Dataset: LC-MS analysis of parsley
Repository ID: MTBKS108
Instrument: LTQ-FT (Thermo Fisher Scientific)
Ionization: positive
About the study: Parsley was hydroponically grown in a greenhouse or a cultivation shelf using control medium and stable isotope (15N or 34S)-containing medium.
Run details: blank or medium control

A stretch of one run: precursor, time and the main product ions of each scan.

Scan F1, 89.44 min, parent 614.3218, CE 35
[262.1883 16]
[277.1892 20]
[421.3592 26]
[425.2874 31]
[431.3222 35]
[465.6780 17]
[483.3766 29]
[495.1978 28]
[502.0842 16]
[534.6707 26]
[553.3574 34]
[554.7313 33]
[558.1089 23]
[567.9259 35]
[568.5991 39]
[569.7195 22]
[570.4799 22]
[594.4505 17]
[595.5128 100]
[596.4180 85]
[597.2675 59]
[606.0182 20]

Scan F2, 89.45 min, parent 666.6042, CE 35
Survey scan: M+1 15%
[265.7193 9]
[275.2005 9]
[283.0051 8]
[336.3387 11]
[340.8720 13]
[403.4337 7]
[413.7280 8]
[457.2752 14]
[526.7267 18]
[537.2078 17]
[539.7159 18]
[556.8544 8]
[568.4183 9]
[596.5368 7]
[611.3424 10]
[620.9479 10]
[624.8896 13]
[630.7463 22]
[648.0679 61]
[648.7021 100]
[649.4938 83]
[658.1503 15]

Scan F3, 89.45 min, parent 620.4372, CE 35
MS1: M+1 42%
[277.1968 5]
[299.2115 4]
[321.1128 4]
[491.2927 10]
[559.4055 3]
[561.5994 5]
[574.1620 4]
[584.0711 4]
[601.4793 9]
[602.7898 29]
[603.4247 100]

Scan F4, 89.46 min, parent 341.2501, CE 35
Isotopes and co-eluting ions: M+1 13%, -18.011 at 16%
[108.9513 3]
[249.1249 4]
[307.3555 4]
[314.3082 14]
[324.3765 40]
[325.3060 100]

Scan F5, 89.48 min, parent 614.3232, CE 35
[229.2608 18]
[351.2139 15]
[361.3881 13]
[363.2453 11]
[391.3947 11]
[424.7056 10]
[439.4231 12]
[465.1768 11]
[487.1437 14]
[552.3585 10]
[553.5161 18]
[555.2551 13]
[567.6438 32]
[568.2771 24]
[569.2051 15]
[577.5549 24]
[579.3999 10]
[581.6326 11]
[595.3807 50]
[596.3433 100]
[597.5289 36]
[605.1650 18]

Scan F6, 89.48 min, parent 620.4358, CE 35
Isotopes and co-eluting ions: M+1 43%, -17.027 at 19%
[277.1772 7]
[321.1274 5]
[491.1948 6]
[601.6957 3]
[602.6756 11]
[603.3306 100]

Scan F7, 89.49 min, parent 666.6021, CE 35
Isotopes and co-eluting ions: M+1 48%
[277.3458 12]
[413.3219 10]
[414.4042 10]
[446.2493 15]
[478.2612 13]
[493.4415 11]
[506.6050 9]
[512.0723 11]
[534.3078 9]
[538.5751 13]
[552.3105 19]
[563.5683 13]
[572.9390 11]
[592.4188 11]
[603.6948 24]
[609.7010 11]
[620.2028 25]
[630.3286 36]
[635.3329 24]
[643.0107 13]
[648.2507 100]
[649.2131 79]

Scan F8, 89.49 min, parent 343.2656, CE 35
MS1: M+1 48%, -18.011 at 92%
[109.0710 4]
[301.3319 4]
[307.3837 4]
[324.4029 41]
[325.2925 100]

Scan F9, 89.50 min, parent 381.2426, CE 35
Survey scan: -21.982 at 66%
[209.0796 3]
[281.1594 3]
[321.2317 4]
[323.3139 5]
[345.2911 3]
[363.3262 100]

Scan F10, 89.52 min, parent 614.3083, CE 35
[282.2731 37]
[299.1826 12]
[368.2714 22]
[425.4481 13]
[438.0280 16]
[443.4331 19]
[467.4185 12]
[509.8268 12]
[539.3467 22]
[547.4238 16]
[550.4345 23]
[553.5554 20]
[554.6086 13]
[555.5045 12]
[567.8024 30]
[568.7851 15]
[572.5410 14]
[578.3334 13]
[590.7966 21]
[595.3806 83]
[596.5236 100]
[597.5020 15]

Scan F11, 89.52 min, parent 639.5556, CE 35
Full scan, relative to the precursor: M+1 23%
[307.3211 6]
[312.7155 7]
[323.3917 7]
[331.3279 6]
[352.7304 4]
[369.4402 16]
[371.2927 21]
[387.1622 18]
[387.9677 5]
[389.3051 59]
[405.1492 9]
[407.2297 6]
[433.3281 7]
[449.5275 6]
[453.2654 7]
[523.3722 6]
[549.4050 9]
[604.6243 7]
[607.7387 9]
[611.5905 18]
[620.7239 38]
[621.6216 100]

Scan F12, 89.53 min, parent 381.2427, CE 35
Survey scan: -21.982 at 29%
[293.2135 3]
[321.3011 3]
[323.1948 5]
[362.2423 9]
[363.3570 100]

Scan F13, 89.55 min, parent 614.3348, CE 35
[287.0703 16]
[311.2369 16]
[349.3474 14]
[380.9608 12]
[389.6649 14]
[482.5370 16]
[538.3791 12]
[550.9412 11]
[552.4088 13]
[554.3649 16]
[555.3090 13]
[556.3718 18]
[567.5137 30]
[569.6146 21]
[571.4876 23]
[577.8976 44]
[579.0206 16]
[583.2495 14]
[590.8928 16]
[595.5117 63]
[596.5003 100]
[597.3314 52]

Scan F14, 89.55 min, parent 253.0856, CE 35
[123.1189 6]
[128.9860 11]
[137.1186 4]
[150.9591 100]
[152.0243 5]
[167.1227 4]
[168.8243 7]
[176.9152 10]
[193.1180 7]
[195.0860 17]
[197.0605 8]
[209.0369 5]
[211.1651 10]
[211.9193 10]
[217.1215 12]
[224.0256 9]
[225.2262 21]
[234.2241 6]
[235.1849 53]
[237.2446 5]
[238.1083 14]
[239.0106 5]

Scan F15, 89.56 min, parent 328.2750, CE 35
[129.0703 5]
[143.1229 3]
[155.9546 3]
[214.0370 4]
[226.9786 3]
[228.0703 4]
[249.2227 5]
[250.1587 6]
[282.3383 5]
[297.2748 3]
[309.2543 25]
[310.3447 100]

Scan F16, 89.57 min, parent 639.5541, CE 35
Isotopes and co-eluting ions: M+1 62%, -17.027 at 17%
[313.1484 14]
[326.9124 6]
[362.4196 5]
[367.2585 6]
[369.3485 8]
[371.3004 11]
[387.1877 7]
[389.2753 55]
[407.1339 30]
[424.0096 6]
[537.8736 5]
[567.2207 14]
[579.5104 13]
[584.7132 8]
[590.0304 8]
[593.1574 16]
[598.1486 6]
[611.6309 17]
[620.7345 25]
[621.5096 100]
[622.3764 6]
[624.3760 5]

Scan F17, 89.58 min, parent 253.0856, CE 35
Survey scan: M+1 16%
[123.0761 4]
[128.9943 7]
[137.0053 6]
[150.9936 100]
[152.0843 8]
[155.0280 3]
[169.0593 4]
[183.0567 3]
[185.1936 4]
[193.0817 6]
[195.1423 7]
[197.2020 7]
[207.0976 5]
[211.1136 6]
[212.0123 4]
[217.2137 6]
[225.1888 22]
[235.0499 28]
[238.0854 18]

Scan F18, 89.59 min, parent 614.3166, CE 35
[227.0889 13]
[274.8935 8]
[282.2180 17]
[283.3060 19]
[315.2550 9]
[352.3694 26]
[367.3275 13]
[467.3134 12]
[529.2438 17]
[539.4043 9]
[551.8575 12]
[553.4972 10]
[554.5157 14]
[561.3149 9]
[567.5369 28]
[568.5477 24]
[578.5878 18]
[585.6147 10]
[591.5342 13]
[595.5008 65]
[596.4732 100]
[597.4835 19]

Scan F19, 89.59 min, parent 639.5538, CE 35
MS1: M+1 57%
[219.2618 4]
[285.1403 4]
[319.2556 3]
[371.1342 14]
[378.9365 4]
[387.1924 13]
[388.0393 6]
[389.2783 47]
[406.8742 23]
[429.7978 4]
[467.4650 4]
[486.9993 4]
[497.5082 5]
[510.8765 3]
[572.5587 5]
[579.6859 8]
[595.4745 4]
[598.1845 3]
[611.2313 6]
[621.3063 100]
[622.3652 9]
[625.8573 4]

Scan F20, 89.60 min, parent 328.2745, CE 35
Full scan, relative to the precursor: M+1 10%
[129.0925 5]
[131.0360 3]
[213.1590 4]
[214.1233 6]
[227.0676 3]
[228.1472 5]
[249.1938 8]
[250.2714 8]
[282.2892 6]
[292.2086 5]
[299.1655 4]
[309.2132 32]
[310.3284 100]

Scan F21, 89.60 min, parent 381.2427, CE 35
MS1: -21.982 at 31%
[321.3244 5]
[323.2983 4]
[335.2076 4]
[340.0518 5]
[363.2565 100]

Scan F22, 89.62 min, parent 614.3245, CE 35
[282.3289 43]
[283.2767 28]
[305.2855 34]
[310.9385 22]
[369.1265 25]
[397.6913 31]
[414.8614 19]
[492.3696 22]
[523.1414 37]
[539.3230 24]
[551.5847 17]
[553.5874 30]
[555.3639 31]
[567.7116 39]
[568.4269 26]
[569.6874 25]
[573.2468 27]
[581.8682 18]
[595.6494 58]
[596.4136 100]
[597.5007 44]
[604.6213 22]

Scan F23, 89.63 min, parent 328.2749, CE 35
[111.0318 3]
[129.0064 4]
[199.0042 3]
[213.1311 4]
[214.1032 4]
[228.1902 5]
[249.1845 4]
[250.2334 6]
[281.1828 4]
[282.2617 3]
[292.2843 4]
[309.3648 29]
[310.2570 100]

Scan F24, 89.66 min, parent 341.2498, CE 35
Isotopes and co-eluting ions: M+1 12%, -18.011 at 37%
[187.1046 3]
[247.2847 5]
[299.2721 3]
[305.2367 4]
[323.2715 100]

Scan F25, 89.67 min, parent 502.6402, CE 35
[221.2306 15]
[280.9193 15]
[357.3698 17]
[417.4332 25]
[422.3373 12]
[424.4788 20]
[428.4460 13]
[435.3814 21]
[439.2743 14]
[443.4701 17]
[445.0612 20]
[456.2132 30]
[457.3468 14]
[460.5406 20]
[461.3239 17]
[466.8805 24]
[467.5623 18]
[474.0899 25]
[484.2475 100]
[485.2348 73]
[493.2390 19]
[494.0955 15]

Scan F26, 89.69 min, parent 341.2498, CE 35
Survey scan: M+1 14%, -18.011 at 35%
[135.1113 4]
[173.0825 3]
[305.3274 4]
[323.2838 100]

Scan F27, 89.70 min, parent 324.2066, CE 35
[212.1456 3]
[268.1887 100]

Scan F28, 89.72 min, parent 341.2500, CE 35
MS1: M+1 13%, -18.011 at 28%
[135.1068 3]
[247.2888 4]
[305.3729 3]
[323.2533 100]

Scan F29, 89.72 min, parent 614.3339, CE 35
[311.2754 21]
[339.2016 20]
[386.8483 13]
[403.3969 13]
[415.0700 15]
[441.5063 14]
[465.4826 17]
[497.5491 21]
[499.5596 17]
[509.5740 17]
[533.6312 13]
[547.5339 13]
[550.8679 24]
[565.1846 18]
[567.0796 15]
[567.8239 43]
[568.6959 12]
[572.6026 22]
[595.4444 100]
[596.3658 38]
[597.2744 37]
[597.9624 13]

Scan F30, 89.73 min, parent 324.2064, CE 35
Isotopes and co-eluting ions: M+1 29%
[212.1884 3]
[268.1776 100]

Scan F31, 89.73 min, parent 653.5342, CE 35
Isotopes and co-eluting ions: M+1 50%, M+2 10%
[401.3094 4]
[403.3383 8]
[424.9470 3]
[443.4514 3]
[593.4359 6]
[635.5461 100]

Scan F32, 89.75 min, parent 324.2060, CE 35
[268.1739 100]

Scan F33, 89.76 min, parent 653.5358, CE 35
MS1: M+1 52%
[247.2493 3]
[265.3165 3]
[402.3707 3]
[403.3645 5]
[407.0061 3]
[522.7627 4]
[593.7302 3]
[606.8929 3]
[621.4101 4]
[635.0732 37]
[635.7291 100]
[638.0032 3]

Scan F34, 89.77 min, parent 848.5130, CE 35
[241.2311 7]
[353.0078 12]
[373.3334 30]
[399.2394 6]
[416.8522 5]
[567.7516 5]
[591.1411 5]
[616.7173 7]
[629.5717 5]
[635.4611 15]
[683.1567 5]
[689.9833 6]
[727.3188 21]
[731.9290 8]
[747.5444 7]
[760.7620 9]
[803.6844 8]
[812.2780 13]
[821.2379 5]
[829.2084 8]
[830.6928 84]
[831.5304 100]

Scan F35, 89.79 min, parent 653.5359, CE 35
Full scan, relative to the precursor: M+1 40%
[265.2986 6]
[389.3338 4]
[401.4212 3]
[403.2916 3]
[596.0510 4]
[634.9841 28]
[635.7048 100]
[636.4397 4]

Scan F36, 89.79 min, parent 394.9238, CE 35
[163.1789 4]
[203.0619 5]
[227.0952 4]
[249.1552 5]
[251.1067 4]
[269.1514 5]
[293.2571 6]
[301.3741 8]
[303.3504 9]
[304.2421 17]
[305.3248 8]
[307.2961 9]
[325.2594 5]
[334.3635 5]
[335.1916 10]
[337.2627 22]
[348.2978 87]
[353.2029 8]
[354.3473 10]
[359.1118 15]
[376.3184 40]
[377.2894 100]

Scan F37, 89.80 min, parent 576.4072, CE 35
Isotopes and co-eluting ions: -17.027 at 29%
[277.1772 6]
[447.2598 5]
[530.4510 5]
[557.4913 7]
[558.7297 18]
[559.4451 100]

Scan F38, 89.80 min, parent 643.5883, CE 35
[182.0681 18]
[331.1497 21]
[332.2025 15]
[361.4353 19]
[390.4587 17]
[392.2496 17]
[403.2869 15]
[425.6705 20]
[447.7415 15]
[467.5121 25]
[479.1279 18]
[569.5126 16]
[583.5877 16]
[588.6893 17]
[592.8259 19]
[596.8906 61]
[601.5023 28]
[602.5991 15]
[611.8597 23]
[624.5966 33]
[625.3753 100]
[626.2415 70]

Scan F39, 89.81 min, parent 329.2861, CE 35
[144.9564 3]
[187.2141 3]
[215.1388 4]
[229.2664 3]
[250.7496 5]
[253.0446 12]
[255.1784 4]
[283.1291 5]
[293.2368 5]
[309.2408 3]
[311.2137 100]
[315.1792 3]

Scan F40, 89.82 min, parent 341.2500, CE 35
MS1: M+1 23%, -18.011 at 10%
[175.1165 4]
[297.1738 3]
[301.1605 4]
[307.1736 4]
[314.3254 12]
[315.3548 6]
[324.2952 37]
[325.2664 100]

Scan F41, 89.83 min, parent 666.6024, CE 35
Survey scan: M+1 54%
[250.2272 8]
[333.3421 9]
[403.6584 12]
[440.9354 15]
[464.3401 8]
[479.5221 14]
[503.3685 11]
[549.5149 8]
[564.8942 12]
[592.5292 9]
[606.6027 21]
[607.9694 18]
[610.6368 9]
[620.2935 36]
[629.8495 7]
[635.5372 25]
[643.1486 15]
[645.4815 9]
[647.6096 19]
[648.6699 100]
[649.6964 24]
[656.7806 20]

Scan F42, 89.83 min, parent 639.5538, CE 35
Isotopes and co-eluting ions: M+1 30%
[193.1304 9]
[204.9893 9]
[233.1470 14]
[282.9152 10]
[343.3437 9]
[369.3157 19]
[371.1834 18]
[373.2349 11]
[387.3548 27]
[388.2714 11]
[389.3637 100]
[390.3948 26]
[406.1902 13]
[407.1252 49]
[408.0511 15]
[594.0440 17]
[599.1617 12]
[611.5259 36]
[612.5493 15]
[621.6741 64]
[622.6321 71]
[623.5391 21]

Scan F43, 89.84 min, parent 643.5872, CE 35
[343.8190 8]
[364.1051 12]
[372.2757 16]
[415.3992 10]
[424.8036 18]
[513.1487 9]
[555.2812 14]
[557.5025 12]
[580.4741 15]
[583.5455 9]
[594.9250 10]
[597.3371 48]
[599.5350 8]
[600.7342 11]
[601.9501 8]
[607.5336 14]
[608.4547 9]
[612.1931 20]
[617.3436 8]
[624.6531 31]
[625.6084 100]
[626.5424 23]

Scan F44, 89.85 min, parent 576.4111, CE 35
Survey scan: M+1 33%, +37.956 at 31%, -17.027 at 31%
[277.1340 5]
[320.9910 4]
[447.3297 6]
[557.3732 6]
[558.8657 32]
[559.4752 100]

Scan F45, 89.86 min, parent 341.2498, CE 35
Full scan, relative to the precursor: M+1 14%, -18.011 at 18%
[123.0695 4]
[161.0708 3]
[301.2922 3]
[307.3508 5]
[324.3429 30]
[325.2798 100]

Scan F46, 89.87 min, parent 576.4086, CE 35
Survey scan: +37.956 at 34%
[277.2651 5]
[447.3105 9]
[540.4291 3]
[557.8412 7]
[559.3630 100]

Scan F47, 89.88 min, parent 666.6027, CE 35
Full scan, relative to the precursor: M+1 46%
[264.3070 7]
[283.2532 8]
[313.0501 7]
[336.2725 9]
[357.4264 14]
[424.2385 17]
[452.4666 9]
[465.3965 8]
[476.4896 9]
[538.8220 12]
[554.4768 11]
[559.5351 8]
[569.4180 12]
[601.0892 18]
[602.9436 8]
[620.1904 32]
[621.7307 16]
[630.2307 7]
[638.1841 12]
[648.5781 100]
[649.7603 20]
[650.5120 7]

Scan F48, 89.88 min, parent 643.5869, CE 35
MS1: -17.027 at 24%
[323.3192 22]
[333.1730 23]
[337.3792 24]
[391.3883 26]
[392.3702 23]
[467.7209 23]
[487.3336 24]
[497.3467 23]
[511.4600 25]
[569.7847 22]
[572.5791 22]
[583.4002 24]
[596.8246 26]
[597.5605 34]
[602.3156 25]
[610.8487 26]
[621.1425 34]
[624.6183 57]
[625.5124 100]
[626.4202 26]
[627.0489 58]
[634.0330 67]

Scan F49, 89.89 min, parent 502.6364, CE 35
[217.1514 15]
[251.1133 18]
[281.0878 28]
[376.2950 13]
[403.4100 13]
[404.2452 25]
[409.4571 13]
[415.3362 24]
[428.3542 10]
[430.4751 15]
[444.3472 16]
[445.4646 17]
[450.9526 10]
[452.9960 10]
[458.5177 12]
[459.3564 15]
[460.3985 19]
[466.5198 13]
[467.4933 14]
[484.4385 100]
[485.2519 54]
[488.6541 11]

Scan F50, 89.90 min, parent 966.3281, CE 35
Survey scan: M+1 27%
[308.9344 5]
[451.2616 5]
[491.1187 42]
[535.1340 51]
[537.3533 6]
[577.1772 5]
[579.0188 49]
[623.0587 9]
[625.5479 6]
[667.1266 12]
[675.8259 5]
[677.4258 7]
[684.7968 9]
[697.1157 5]
[697.8843 5]
[739.7874 9]
[842.8184 5]
[905.1382 9]
[929.5344 11]
[947.7312 36]
[949.0126 100]
[950.0364 6]

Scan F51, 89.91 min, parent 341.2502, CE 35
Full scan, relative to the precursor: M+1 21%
[315.3416 3]
[324.3423 33]
[325.4043 100]

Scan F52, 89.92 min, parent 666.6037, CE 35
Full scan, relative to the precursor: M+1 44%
[408.3781 6]
[438.0090 6]
[452.7068 7]
[470.3374 8]
[496.7542 8]
[507.8195 8]
[531.3115 10]
[536.4513 16]
[570.3207 20]
[577.4365 6]
[598.5849 6]
[606.3387 22]
[610.5785 6]
[612.4376 8]
[617.5302 15]
[621.3013 10]
[625.0192 13]
[629.9903 8]
[631.4929 7]
[634.4105 10]
[648.4420 100]
[649.4568 57]

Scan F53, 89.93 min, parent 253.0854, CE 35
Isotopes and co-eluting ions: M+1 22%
[102.9963 4]
[105.0124 3]
[123.0359 6]
[128.9318 15]
[137.1348 3]
[147.0889 3]
[151.0737 100]
[169.1457 3]
[176.9797 6]
[190.9398 5]
[195.1121 7]
[197.1752 11]
[207.2424 6]
[211.2135 6]
[212.0323 8]
[217.1857 8]
[224.2359 6]
[225.1978 14]
[234.1936 6]
[235.1976 35]
[238.0376 16]
[239.0740 5]

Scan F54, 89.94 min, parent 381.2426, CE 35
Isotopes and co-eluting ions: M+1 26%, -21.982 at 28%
[307.3726 4]
[323.2844 6]
[339.9421 3]
[344.9523 3]
[362.6671 10]
[363.3576 100]

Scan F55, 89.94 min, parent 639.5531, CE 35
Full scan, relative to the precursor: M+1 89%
[186.9675 6]
[205.1553 6]
[249.0396 6]
[369.2758 7]
[371.3818 16]
[387.2623 22]
[388.7156 13]
[389.3970 55]
[406.9424 35]
[500.2729 6]
[522.6104 6]
[525.5450 8]
[579.6849 8]
[582.9027 5]
[593.1375 15]
[597.6591 6]
[603.1631 5]
[607.4305 6]
[611.5691 13]
[620.2136 6]
[620.9009 24]
[621.6627 100]

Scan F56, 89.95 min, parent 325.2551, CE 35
[109.0782 3]
[117.0502 3]
[121.1532 3]
[143.0729 7]
[156.9917 5]
[249.2726 3]
[267.3197 7]
[268.1670 26]
[269.2531 100]
[307.2575 40]

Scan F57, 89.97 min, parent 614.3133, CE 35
[223.1509 9]
[330.9385 11]
[342.9533 7]
[351.2640 14]
[361.3088 11]
[374.4597 8]
[383.6854 11]
[423.3187 7]
[455.4952 8]
[473.5286 8]
[489.3469 8]
[495.4717 12]
[514.3981 8]
[553.5125 14]
[555.1681 28]
[567.6490 39]
[570.6475 10]
[572.7269 9]
[579.2073 9]
[595.6476 100]
[596.5130 53]
[597.2851 18]

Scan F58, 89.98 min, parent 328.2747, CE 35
[129.1022 5]
[143.1316 3]
[155.0686 4]
[213.1537 4]
[214.1426 4]
[227.0831 3]
[228.1030 4]
[249.2118 6]
[250.2734 7]
[281.1689 4]
[282.2033 5]
[292.3167 4]
[299.2465 3]
[309.2598 32]
[310.2732 100]

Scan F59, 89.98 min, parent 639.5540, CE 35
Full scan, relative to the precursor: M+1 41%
[301.2343 8]
[371.2947 18]
[379.6570 8]
[387.1886 34]
[388.4356 15]
[389.3836 53]
[390.7805 9]
[407.0149 30]
[429.2764 10]
[430.2522 11]
[457.6795 11]
[493.4218 9]
[554.7658 8]
[593.7227 13]
[604.3691 15]
[607.6829 8]
[611.6666 24]
[616.1844 9]
[619.4508 14]
[620.8112 63]
[621.6196 100]
[622.4024 15]

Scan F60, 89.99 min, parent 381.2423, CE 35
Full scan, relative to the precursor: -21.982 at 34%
[321.2040 4]
[323.3652 6]
[335.0206 4]
[339.8323 6]
[363.2218 100]

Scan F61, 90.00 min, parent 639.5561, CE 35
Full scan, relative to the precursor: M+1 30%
[205.0841 7]
[313.0265 7]
[323.0788 7]
[369.1672 18]
[371.3070 27]
[387.1335 31]
[389.2939 100]
[405.8594 10]
[406.9880 49]
[413.0062 15]
[429.4673 9]
[435.4573 7]
[509.3124 11]
[511.1959 9]
[535.6908 7]
[564.9341 12]
[593.4628 12]
[602.9631 17]
[611.6337 40]
[621.1555 97]
[621.7740 72]
[622.6840 13]

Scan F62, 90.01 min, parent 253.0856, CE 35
[106.9128 4]
[123.0320 9]
[129.0118 12]
[141.0343 3]
[146.9740 5]
[151.0211 100]
[152.0767 6]
[176.9982 5]
[178.9743 7]
[189.1347 3]
[193.0653 5]
[195.0615 11]
[197.2529 7]
[199.1522 4]
[207.1300 4]
[211.1084 6]
[211.9600 8]
[217.1439 9]
[224.1956 6]
[225.1299 16]
[235.2739 43]
[238.0798 13]

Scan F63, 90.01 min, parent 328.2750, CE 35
[129.0594 4]
[143.0243 5]
[155.0281 3]
[214.0931 3]
[228.1434 3]
[249.2562 3]
[250.2394 7]
[292.3265 4]
[300.2416 3]
[309.2523 20]
[310.2703 100]
